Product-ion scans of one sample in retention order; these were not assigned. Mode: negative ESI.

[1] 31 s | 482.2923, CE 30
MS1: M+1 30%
{"m_z": [482.1259, 482.1610, 482.2920, 482.4196, 482.5069],
 "int": [101, 59, 10000, 57, 59]}

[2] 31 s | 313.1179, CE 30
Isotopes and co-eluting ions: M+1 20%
{"m_z": [148.0750, 203.0302, 227.1179, 239.0804, 241.0972, 251.1169, 254.0773, 254.1052, 269.1282, 274.8783, 276.8779, 283.1075, 292.8893, 298.0943, 313.1179],
 "int": [240, 234, 403, 327, 836, 516, 398, 7280, 2251, 381, 256, 815, 257, 231, 10000]}

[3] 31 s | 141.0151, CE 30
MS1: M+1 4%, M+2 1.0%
{"m_z": [77.7483, 117.9156, 141.0190],
 "int": [6938, 6460, 10000]}

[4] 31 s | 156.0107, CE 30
{"m_z": [78.9717, 79.9792, 92.0488, 156.0106],
 "int": [146, 181, 4863, 10000]}

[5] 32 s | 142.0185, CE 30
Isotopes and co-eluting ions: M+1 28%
{"m_z": [71.1642, 72.9751, 94.2242, 109.7348],
 "int": [9116, 9930, 9369, 10000]}

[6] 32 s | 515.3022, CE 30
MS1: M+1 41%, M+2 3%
{"m_z": [96.9582, 128.8223, 128.8326, 515.3019],
 "int": [146, 108, 70, 10000]}

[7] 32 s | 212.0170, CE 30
{"m_z": [92.0488, 134.0262, 136.0420, 140.9997, 146.0957, 148.1114, 156.0107],
 "int": [3044, 662, 2516, 3475, 5141, 10000, 2205]}

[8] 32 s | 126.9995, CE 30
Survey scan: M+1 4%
{"m_z": [109.0172],
 "int": [10000]}

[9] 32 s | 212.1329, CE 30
{"m_z": [92.0488, 134.0265, 136.0421, 140.9997, 146.0958, 148.1113, 156.0107, 212.1344],
 "int": [3396, 475, 2410, 3297, 4894, 10000, 2207, 713]}

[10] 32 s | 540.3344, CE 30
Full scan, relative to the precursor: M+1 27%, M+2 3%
{"m_z": [135.0789, 135.0917, 540.3337],
 "int": [119, 73, 10000]}

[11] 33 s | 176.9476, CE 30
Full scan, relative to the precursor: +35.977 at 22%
{"m_z": [94.9788, 156.9413, 158.9372, 174.9518, 176.9476],
 "int": [294, 10000, 956, 108, 1838]}

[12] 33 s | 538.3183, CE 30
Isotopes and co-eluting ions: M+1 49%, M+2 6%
{"m_z": [135.9503, 245.1315, 505.7622, 538.3191],
 "int": [149, 156, 192, 10000]}

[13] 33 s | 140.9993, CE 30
{"m_z": [70.3671, 72.0930, 80.4319, 96.7639, 133.7303, 139.3276],
 "int": [9448, 8789, 9023, 9980, 9727, 10000]}

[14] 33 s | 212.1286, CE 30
{"m_z": [92.0489, 134.0263, 136.0420, 140.9998, 146.0957, 148.1114, 156.0107],
 "int": [3112, 531, 2216, 3283, 5091, 10000, 2443]}

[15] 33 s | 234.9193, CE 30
{"m_z": [174.9520, 203.0292, 214.9126, 216.9087, 234.9192],
 "int": [327, 154, 2859, 4712, 10000]}

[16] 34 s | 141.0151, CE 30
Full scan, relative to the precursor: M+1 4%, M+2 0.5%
{"m_z": [133.9775, 139.0626, 141.0188],
 "int": [10000, 9229, 9106]}

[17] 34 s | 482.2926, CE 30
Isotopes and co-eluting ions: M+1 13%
{"m_z": [234.0529, 263.8509, 361.3795, 462.3080, 482.2924],
 "int": [186, 201, 203, 244, 10000]}

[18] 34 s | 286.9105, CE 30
{"m_z": [97.4995, 97.8595, 199.4163, 214.9129, 232.9231],
 "int": [116, 127, 269, 756, 10000]}

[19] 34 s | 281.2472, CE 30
{"m_z": [71.9506, 76.9738, 93.0762, 95.9400, 281.2469],
 "int": [166, 162, 161, 190, 10000]}

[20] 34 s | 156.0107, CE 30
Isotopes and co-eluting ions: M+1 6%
{"m_z": [71.8850, 78.9716, 79.9795, 92.0488, 104.0852, 156.0107],
 "int": [115, 173, 233, 4314, 98, 10000]}

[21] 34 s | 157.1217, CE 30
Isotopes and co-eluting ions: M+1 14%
{"m_z": [93.0521, 96.9743, 98.9373, 113.9246, 157.1217],
 "int": [88, 255, 94, 762, 10000]}

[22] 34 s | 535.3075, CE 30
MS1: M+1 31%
{"m_z": [96.9585, 133.8233, 133.8335, 186.0095, 322.8370, 535.3071],
 "int": [67, 127, 77, 56, 57, 10000]}

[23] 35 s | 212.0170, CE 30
{"m_z": [92.0487, 134.0264, 136.0418, 140.9996, 146.0957, 148.1113, 156.0106, 212.0147],
 "int": [3197, 479, 2293, 3160, 5003, 10000, 2497, 619]}

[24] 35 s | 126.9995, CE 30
{"m_z": [70.2929, 73.0943, 79.4343, 85.3403],
 "int": [7737, 8742, 8629, 10000]}

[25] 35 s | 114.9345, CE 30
{"m_z": [75.9479, 101.9191, 101.9711, 114.9345],
 "int": [109, 101, 100, 10000]}

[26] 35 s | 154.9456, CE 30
{"m_z": [72.9915, 154.9456],
 "int": [105, 10000]}

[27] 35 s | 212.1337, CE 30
{"m_z": [92.0488, 134.0263, 136.0420, 140.9996, 146.0958, 148.1114, 156.0106, 212.1352],
 "int": [3343, 577, 2393, 3330, 4548, 10000, 2179, 665]}

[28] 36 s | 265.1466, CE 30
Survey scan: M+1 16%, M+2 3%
{"m_z": [96.9584, 265.1466],
 "int": [3896, 10000]}

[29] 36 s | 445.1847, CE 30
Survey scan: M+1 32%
{"m_z": [111.5859, 118.8356, 146.7051, 203.0294, 265.3082],
 "int": [7642, 6489, 6470, 10000, 7236]}

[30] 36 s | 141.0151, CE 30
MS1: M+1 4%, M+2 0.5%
{"m_z": [80.3389, 93.8899, 93.8970, 127.3936],
 "int": [7490, 8247, 7124, 10000]}

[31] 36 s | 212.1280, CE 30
{"m_z": [92.0488, 134.0266, 136.0419, 140.9998, 146.0958, 148.1114, 156.0107],
 "int": [3019, 661, 2242, 3101, 5167, 10000, 2236]}

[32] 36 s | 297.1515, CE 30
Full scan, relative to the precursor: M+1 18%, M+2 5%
{"m_z": [74.2860, 183.0105, 297.1514],
 "int": [112, 632, 10000]}

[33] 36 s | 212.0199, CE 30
{"m_z": [92.0488, 134.0265, 136.0421, 140.9996, 146.0957, 148.1114, 156.0108],
 "int": [2929, 513, 2151, 3388, 4378, 10000, 2017]}

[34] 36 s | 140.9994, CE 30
{"m_z": [78.8521, 80.9461, 92.6140, 98.9537],
 "int": [8232, 8704, 8685, 10000]}

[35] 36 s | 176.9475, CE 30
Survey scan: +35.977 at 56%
{"m_z": [94.9792, 156.9413, 158.9371, 176.9474],
 "int": [397, 10000, 989, 2023]}

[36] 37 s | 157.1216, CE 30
{"m_z": [93.0522, 96.9747, 98.9375, 113.9241, 117.9829, 146.1646, 157.1216],
 "int": [263, 770, 370, 1686, 211, 227, 10000]}

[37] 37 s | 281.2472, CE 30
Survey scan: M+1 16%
{"m_z": [193.9564, 198.9520, 203.8402, 252.9382, 275.7943, 281.2469],
 "int": [168, 185, 213, 178, 192, 10000]}

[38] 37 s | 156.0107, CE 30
{"m_z": [78.9716, 79.9796, 91.9438, 92.0488, 156.0107],
 "int": [271, 237, 105, 4714, 10000]}

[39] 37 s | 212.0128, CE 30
{"m_z": [92.0489, 136.0419, 140.9997, 146.0957, 148.1114, 156.0104],
 "int": [3077, 2389, 2956, 5065, 10000, 2202]}

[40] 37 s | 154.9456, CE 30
{"m_z": [72.9913, 136.9353, 154.9456],
 "int": [98, 70, 10000]}

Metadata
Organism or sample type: Homo sapiens
Mass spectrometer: Thermo Q Exactive Plus Orbitrap
Time: time point 20
Material: jejunum lumen supernatant
Method: CSH, negative mode
Sample: factor: Time point 20
Dataset: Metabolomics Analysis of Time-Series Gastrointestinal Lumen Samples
